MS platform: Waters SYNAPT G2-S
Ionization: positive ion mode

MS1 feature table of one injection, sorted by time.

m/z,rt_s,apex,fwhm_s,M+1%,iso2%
1112.426,415,6.9e2,8,-,-
1166.214,415,6.3e2,11,-,-
1181.711,417,1.2e3,5,-,-
1101.008,417,7.4e2,12,-,-
1039.234,418,1.1e3,6,-,-
1170.584,418,1.1e3,5,-,-
1169.638,418,4.4e2,9,-,-
1166.450,419,1.5e3,18,-,-
1166.188,419,8.8e2,9,-,-
1181.106,419,8.4e2,7,-,-
308.207,419,6.0e2,19,-,-
221.152,420,2.5e3,9,-,-
1101.782,420,1.1e3,16,-,-
1170.162,420,9.3e2,7,-,-
1169.126,420,8.6e2,5,-,-
1039.570,420,8.3e2,7,-,-
1100.368,420,7.4e2,17,-,-
1169.015,421,1.1e3,5,-,-
464.282,422,9.9e2,6,-,-
1069.559,425,6.9e3,3,48,-
384.115,426,2.1e3,6,-,-
179.143,427,4.7e3,8,15,-
368.150,427,2.7e3,7,26,-
390.132,427,7.4e2,5,-,-
1039.548,431,1.1e3,5,-,-
277.217,431,5.0e2,8,-,-
376.260,432,7.2e3,3,-,-
423.236,432,8.8e2,7,-,-
1040.177,432,5.1e2,7,-,-
1040.458,432,4.4e2,6,-,-
958.462,433,4.3e2,14,-,-
219.138,436,1.2e3,8,-,-
228.270,437,6.0e2,5,-,-
225.185,439,4.8e2,4,-,-
357.208,441,1.9e3,4,-,-
279.232,445,1.8e3,5,-,-
133.063,445,3.9e2,9,-,-
336.251,446,7.2e2,9,-,-
186.186,446,6.8e2,12,-,-
337.236,450,8.7e2,7,-,-
268.264,451,6.7e3,4,-,-
371.327,452,2.2e3,5,-,-
350.254,452,1.3e3,24,26,-
353.210,452,5.2e2,10,-,-
974.495,454,3.2e3,21,52,-
357.168,454,4.8e2,17,-,-
307.188,455,1.7e3,8,18,-
346.311,455,1.2e3,5,-,-
304.299,456,4.2e2,8,-,-
323.161,456,4.2e2,8,-,-
229.085,457,9.2e2,3,-,-
979.451,457,4.7e2,13,39,-
175.133,459,6.2e3,4,11,-
103.076,459,5.4e3,4,-,-
518.324,459,3.4e3,3,-,-
413.135,460,3.7e2,10,-,-
228.270,461,5.0e2,3,-,-
277.216,462,4.6e2,8,-,-
976.506,462,4.2e2,12,33,-
320.256,463,6.4e2,4,-,-
144.993,463,4.7e2,26,-,-
732.549,463,4.1e2,5,52,-
334.237,465,7.2e2,8,-,-
242.285,465,7.1e2,5,-,-
494.325,466,5.4e3,3,-,-
397.161,466,4.4e2,17,-,-
823.315,467,3.6e3,3,43,-
839.288,467,3.0e3,3,55,-
819.363,467,1.0e3,5,-,-
275.200,470,4.9e2,11,-,-
413.138,470,4.8e2,16,-,-
184.073,471,1.5e3,7,-,-
526.293,473,1.5e3,4,21,-
568.340,474,4.0e3,5,-,-
347.126,474,6.7e2,6,-,-
590.321,474,3.7e2,3,-,-
480.344,475,6.5e2,4,-,-
579.293,475,6.2e2,5,-,-
337.274,476,3.1e3,4,22,-
318.241,476,1.3e3,9,-,-
334.214,476,6.8e2,5,-,-
289.154,477,2.9e3,5,-,-
544.335,477,2.4e3,3,-,-
104.107,477,2.2e3,4,-,-
314.285,477,1.3e3,3,-,-
388.343,477,5.3e2,6,-,-
791.587,477,3.7e2,3,-,-
298.347,478,1.5e3,3,-,-
365.136,479,3.3e3,6,-,-
279.232,479,5.0e2,13,23,-
341.353,480,6.5e2,3,-,-
609.405,480,4.1e2,3,-,-
538.352,480,3.6e2,4,-,-
413.269,481,1.3e3,5,-,-
212.238,482,1.5e3,5,-,-
119.086,482,6.4e2,5,-,-
413.135,482,6.0e2,10,-,-
468.346,483,1.4e3,4,-,-
508.341,483,5.1e2,8,-,-
184.073,484,1.3e3,7,-,-
317.209,484,4.6e2,8,-,-
301.216,484,3.9e2,8,-,-
277.216,486,1.2e3,6,-,-
351.194,486,5.2e2,12,-,-
381.108,487,1.7e3,8,-,-
163.076,487,1.3e3,6,-,-
105.034,487,9.5e2,6,-,-
518.336,487,4.9e2,5,-,-
608.402,488,4.4e3,4,22,-
381.110,488,3.0e3,6,24,-
314.342,488,1.9e3,4,-,-
561.232,488,1.5e3,3,-,-
335.219,488,1.5e3,8,-,-
351.191,488,4.8e2,8,-,-
848.625,488,3.6e2,5,-,-
672.415,489,1.1e3,4,-,-
572.437,489,9.8e2,3,-,-
313.235,489,9.4e2,6,-,-
543.338,489,6.9e2,4,83,-
282.280,489,5.0e2,4,-,-
437.206,490,6.5e3,3,-,-
299.161,490,3.7e3,3,-,-
283.263,490,3.2e3,5,21,-
429.281,490,2.1e3,5,18,-
484.383,490,1.1e3,3,-,-
445.258,490,9.0e2,5,-,-
864.590,490,6.2e2,5,35,-
753.439,490,5.1e2,6,39,-
521.331,490,4.3e2,5,-,-
513.379,490,4.1e2,11,-,-
688.484,491,8.2e3,8,40,10
395.207,491,5.5e3,3,-,-
732.509,491,5.1e3,7,34,9
776.535,491,2.9e3,7,39,-
665.387,491,1.6e3,7,31,21
820.562,491,1.4e3,6,27,-
313.273,491,1.3e3,6,17,-
473.308,492,6.4e3,4,24,-
227.201,492,5.5e3,8,18,-
489.282,492,3.1e3,5,21,8
286.311,492,2.9e3,4,16,-
451.327,492,1.7e3,6,24,-
104.107,492,1.6e3,4,-,-
184.074,492,1.2e3,5,-,-
649.412,492,1.1e3,8,32,-
709.413,492,9.6e2,7,52,-
467.227,492,9.0e2,7,-,-
671.457,492,7.4e2,6,-,-
555.291,492,6.4e2,4,-,-
520.329,492,6.1e2,6,-,-
345.264,492,5.3e2,11,-,-
532.388,492,4.8e2,5,-,-
580.294,492,4.4e2,4,-,-
556.405,493,8.0e3,9,30,8
495.353,493,7.1e3,4,-,-
539.379,493,6.3e3,6,25,5
533.309,493,4.9e3,4,41,15
522.354,493,4.6e3,4,-,-
512.379,493,3.6e3,7,23,-
583.405,493,3.1e3,6,30,5
621.360,493,2.5e3,8,40,16
605.388,493,2.2e3,6,39,-
627.431,493,1.8e3,6,27,-
962.414,493,7.6e2,6,-,-
978.386,493,6.3e2,5,-,-
519.337,493,6.0e2,6,-,-
693.440,493,5.9e2,7,-,-
715.483,493,3.6e2,9,50,-
561.360,494,5.8e3,5,33,3
577.334,494,5.0e3,6,28,12
372.348,495,4.7e3,3,-,-
400.342,495,1.5e3,5,-,-
301.141,496,5.8e3,4,13,-
304.299,497,2.6e3,5,23,-
550.343,497,4.2e2,15,-,-
480.309,498,2.6e3,4,-,-
462.294,498,6.0e2,6,-,-
457.364,498,5.1e2,4,-,-
544.338,499,3.4e3,7,-,-
320.257,499,1.1e3,3,-,-
428.373,499,9.6e2,10,27,-
104.107,500,5.0e2,5,-,-
504.342,502,2.5e3,4,16,-
279.232,502,1.3e3,6,-,-
319.224,502,6.1e2,8,-,-
839.284,502,3.6e2,4,-,-
416.374,503,2.1e3,5,-,-
378.261,503,9.2e2,5,-,-
358.368,504,2.6e3,3,15,-
702.500,504,1.2e3,3,-,-
363.154,504,7.3e2,7,-,-
379.128,504,4.1e2,6,-,-
614.447,505,2.1e3,3,-,-
645.465,505,5.1e2,8,-,-
582.376,506,6.8e3,6,-,-
570.421,506,3.0e3,4,30,-
526.393,507,1.9e3,3,-,-
464.313,507,9.2e2,3,-,-
586.454,507,8.0e2,4,-,-
369.383,507,6.4e2,4,-,-
